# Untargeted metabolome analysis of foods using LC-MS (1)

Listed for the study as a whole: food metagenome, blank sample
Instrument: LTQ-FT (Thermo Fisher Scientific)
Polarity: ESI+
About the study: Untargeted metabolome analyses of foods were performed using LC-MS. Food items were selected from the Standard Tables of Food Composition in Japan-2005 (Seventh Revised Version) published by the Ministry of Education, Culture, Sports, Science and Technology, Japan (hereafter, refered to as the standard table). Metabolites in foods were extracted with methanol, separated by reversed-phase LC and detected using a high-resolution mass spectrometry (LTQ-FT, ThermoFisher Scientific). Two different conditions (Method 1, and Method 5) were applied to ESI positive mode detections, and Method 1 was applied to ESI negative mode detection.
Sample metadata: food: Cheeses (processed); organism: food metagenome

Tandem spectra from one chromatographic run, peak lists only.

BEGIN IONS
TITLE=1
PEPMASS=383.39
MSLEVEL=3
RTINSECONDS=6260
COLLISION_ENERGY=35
108.994 47
127.060 24
183.095 44
210.635 76
211.451 100
END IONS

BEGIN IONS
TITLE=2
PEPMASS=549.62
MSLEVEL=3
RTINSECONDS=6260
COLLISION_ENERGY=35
176.857 26
211.213 100
218.940 16
239.292 19
265.278 39
275.162 20
283.061 16
285.164 30
313.211 33
END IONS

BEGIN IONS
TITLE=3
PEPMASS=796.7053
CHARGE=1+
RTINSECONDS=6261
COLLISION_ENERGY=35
465.447 24
467.456 100
468.443 7
491.498 30
493.466 27
508.373 8
509.446 16
519.569 18
521.541 10
523.531 13
547.458 13
565.623 10
575.496 26
577.507 10
593.320 16
747.402 23
764.953 10
778.617 10
END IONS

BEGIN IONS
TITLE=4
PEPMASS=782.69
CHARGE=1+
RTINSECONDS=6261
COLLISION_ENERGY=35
385.459 20
453.353 20
467.436 30
483.022 34
509.622 100
524.748 24
549.551 30
563.701 19
565.632 36
593.598 18
607.432 17
715.525 26
719.517 20
721.575 22
738.665 23
763.799 35
764.519 27
765.202 27
END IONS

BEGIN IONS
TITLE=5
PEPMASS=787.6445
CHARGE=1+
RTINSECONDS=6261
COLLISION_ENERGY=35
319.285 12
321.255 29
467.365 7
489.534 16
505.439 32
515.496 10
529.374 11
530.514 35
531.489 100
558.525 9
559.624 59
586.587 13
587.556 52
614.662 19
615.574 88
617.508 9
643.589 16
671.717 6
END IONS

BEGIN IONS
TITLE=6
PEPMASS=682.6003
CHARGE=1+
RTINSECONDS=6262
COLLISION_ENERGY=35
381.111 3
383.340 100
409.419 23
411.433 18
430.284 4
437.452 59
439.533 13
465.492 23
467.475 8
493.441 20
521.472 43
549.516 84
568.634 2
577.561 2
633.515 2
650.832 3
665.073 16
665.797 16
END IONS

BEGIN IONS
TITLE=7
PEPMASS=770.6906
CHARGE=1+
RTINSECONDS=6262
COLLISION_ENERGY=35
383.309 10
437.443 14
438.835 10
439.460 54
465.477 39
467.497 100
493.577 18
495.335 18
521.631 11
523.601 16
549.678 21
577.415 9
605.683 20
626.717 8
721.560 53
724.591 8
739.220 25
752.376 15
END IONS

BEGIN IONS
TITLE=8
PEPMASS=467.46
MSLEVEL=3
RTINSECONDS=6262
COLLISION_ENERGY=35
126.280 23
155.008 60
183.236 100
239.134 14
239.808 59
262.935 21
END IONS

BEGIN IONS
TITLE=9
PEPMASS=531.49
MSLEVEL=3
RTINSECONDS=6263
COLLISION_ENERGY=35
321.170 36
359.061 69
361.464 22
417.738 70
418.975 19
475.451 100
482.082 19
END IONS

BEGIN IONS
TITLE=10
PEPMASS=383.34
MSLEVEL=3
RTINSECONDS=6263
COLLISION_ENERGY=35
123.241 14
126.990 9
137.005 21
154.893 26
164.971 10
183.223 49
211.066 100
229.393 12
267.180 5
313.877 4
END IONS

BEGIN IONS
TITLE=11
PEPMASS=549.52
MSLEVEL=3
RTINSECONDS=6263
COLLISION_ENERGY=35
247.463 19
273.776 100
285.360 25
337.070 58
504.459 28
END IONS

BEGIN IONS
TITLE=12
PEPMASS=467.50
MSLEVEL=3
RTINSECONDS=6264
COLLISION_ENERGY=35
137.173 100
154.994 82
239.063 29
278.847 29
END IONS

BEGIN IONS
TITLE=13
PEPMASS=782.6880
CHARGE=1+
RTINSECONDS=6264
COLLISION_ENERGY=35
387.165 68
453.537 63
465.557 46
467.286 50
493.475 38
507.444 52
509.447 79
537.686 37
564.579 38
576.966 45
579.543 81
622.532 39
651.413 100
719.141 49
722.698 62
727.734 45
733.490 40
764.647 55
END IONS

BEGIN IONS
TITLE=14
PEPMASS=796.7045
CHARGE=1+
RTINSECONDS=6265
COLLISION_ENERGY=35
465.401 28
467.444 100
468.521 16
491.504 34
493.504 34
507.326 9
508.351 13
509.406 19
519.512 18
521.508 9
523.498 11
537.553 7
547.587 11
575.515 30
577.423 8
592.582 12
593.528 13
747.607 33
END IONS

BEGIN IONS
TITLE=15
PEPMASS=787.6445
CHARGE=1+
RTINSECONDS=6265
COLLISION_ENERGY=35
319.303 21
320.274 9
321.358 56
489.419 25
505.395 38
529.439 10
530.398 42
531.482 98
558.766 17
559.530 53
575.554 9
586.661 9
587.547 52
614.525 21
615.651 100
617.688 14
741.768 11
769.767 8
END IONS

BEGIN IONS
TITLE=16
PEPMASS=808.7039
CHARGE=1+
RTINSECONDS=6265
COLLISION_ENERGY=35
465.695 31
467.511 57
505.450 36
509.378 48
529.298 78
554.480 31
583.746 38
620.578 47
636.575 36
638.614 33
680.355 34
694.509 100
707.656 33
708.572 43
758.472 35
760.517 35
776.711 47
792.592 54
END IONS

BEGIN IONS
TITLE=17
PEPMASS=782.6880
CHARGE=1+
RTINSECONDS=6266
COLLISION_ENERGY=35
413.069 48
491.662 49
495.406 43
501.466 45
521.368 68
527.373 90
537.274 55
555.519 71
556.958 49
578.579 91
579.625 70
597.718 54
625.756 68
642.566 84
681.403 100
695.390 76
725.398 69
739.944 61
END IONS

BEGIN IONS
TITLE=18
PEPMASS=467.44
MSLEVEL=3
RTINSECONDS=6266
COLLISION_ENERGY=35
137.027 24
202.629 18
211.189 43
221.038 100
327.093 20
END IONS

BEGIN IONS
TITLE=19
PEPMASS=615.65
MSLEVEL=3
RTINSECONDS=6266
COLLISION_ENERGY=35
285.017 100
361.724 30
END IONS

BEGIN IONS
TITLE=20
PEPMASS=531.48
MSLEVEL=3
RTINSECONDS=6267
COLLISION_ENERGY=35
361.275 100
475.582 49
END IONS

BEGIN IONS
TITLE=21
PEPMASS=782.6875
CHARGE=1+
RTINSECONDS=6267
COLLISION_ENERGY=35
275.289 18
421.245 18
453.484 61
480.511 16
494.913 18
509.513 96
533.610 16
535.251 30
551.252 50
563.548 21
568.307 19
577.361 20
579.660 54
641.680 20
697.160 21
739.571 100
748.347 25
755.024 27
END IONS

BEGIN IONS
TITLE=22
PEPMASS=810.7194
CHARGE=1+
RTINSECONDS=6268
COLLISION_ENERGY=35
467.547 78
479.471 32
491.383 31
495.046 29
529.594 29
555.217 53
564.662 37
576.183 30
592.307 41
648.645 42
651.688 38
661.602 32
694.516 100
706.608 51
717.548 31
761.320 66
776.558 45
792.544 35
END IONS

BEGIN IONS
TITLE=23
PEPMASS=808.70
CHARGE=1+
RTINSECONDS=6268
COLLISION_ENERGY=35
264.055 33
271.041 16
467.565 49
478.701 18
481.436 31
493.389 22
495.571 28
496.490 46
535.606 43
549.541 38
552.779 26
565.760 65
628.612 31
650.434 29
743.995 100
759.369 29
773.699 31
791.598 90
END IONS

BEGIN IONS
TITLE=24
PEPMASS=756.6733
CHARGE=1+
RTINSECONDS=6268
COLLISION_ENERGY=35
425.503 25
439.315 100
453.713 37
477.220 34
487.532 42
510.723 51
528.178 25
537.488 52
541.361 23
565.561 36
601.531 71
615.313 31
625.398 40
654.245 62
698.358 28
707.215 24
737.819 52
738.901 43
END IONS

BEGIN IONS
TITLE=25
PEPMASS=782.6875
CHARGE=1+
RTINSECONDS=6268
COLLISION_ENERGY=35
273.217 67
327.344 50
371.298 49
417.410 59
434.811 86
453.419 100
477.337 42
494.366 57
527.418 50
539.116 64
543.755 49
561.983 81
571.255 65
595.192 66
653.541 56
737.990 64
739.042 93
741.415 43
END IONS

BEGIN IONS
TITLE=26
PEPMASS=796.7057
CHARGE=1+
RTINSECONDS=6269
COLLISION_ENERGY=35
467.436 100
468.353 33
492.722 21
509.606 26
510.609 23
537.151 20
547.536 21
548.664 14
575.517 42
576.667 26
578.739 21
583.515 14
593.680 27
709.699 17
741.049 18
747.548 37
748.666 22
779.566 32
END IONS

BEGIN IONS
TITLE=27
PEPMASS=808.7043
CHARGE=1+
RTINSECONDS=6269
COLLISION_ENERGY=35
397.317 37
464.513 56
479.483 28
481.529 49
535.399 56
551.460 62
552.613 33
600.537 29
619.813 54
622.654 42
628.396 35
630.999 30
643.565 29
720.624 59
738.539 28
748.018 50
758.703 34
791.363 100
END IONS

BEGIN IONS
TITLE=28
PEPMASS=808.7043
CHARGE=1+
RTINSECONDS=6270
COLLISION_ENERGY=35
313.317 31
358.376 30
464.678 29
467.477 49
493.513 29
497.445 37
523.455 39
529.533 62
609.656 45
639.812 29
648.524 34
678.149 30
693.450 72
694.482 100
701.057 30
708.551 32
761.550 59
776.585 69
END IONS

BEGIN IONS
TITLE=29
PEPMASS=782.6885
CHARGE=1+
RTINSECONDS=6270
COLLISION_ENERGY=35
263.247 28
333.315 28
480.357 26
481.355 28
501.392 100
505.483 29
509.657 43
510.432 30
523.718 29
527.572 37
537.389 44
577.804 31
653.265 52
685.182 46
739.662 27
749.178 34
765.378 84
767.106 33
END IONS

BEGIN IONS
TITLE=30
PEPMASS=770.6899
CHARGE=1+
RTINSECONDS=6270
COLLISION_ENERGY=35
439.441 58
465.296 20
467.547 100
473.216 16
493.497 33
495.464 32
549.118 27
549.843 19
551.503 26
566.689 14
570.638 19
577.674 19
605.633 21
629.802 21
685.428 14
721.393 55
738.992 34
752.815 36
END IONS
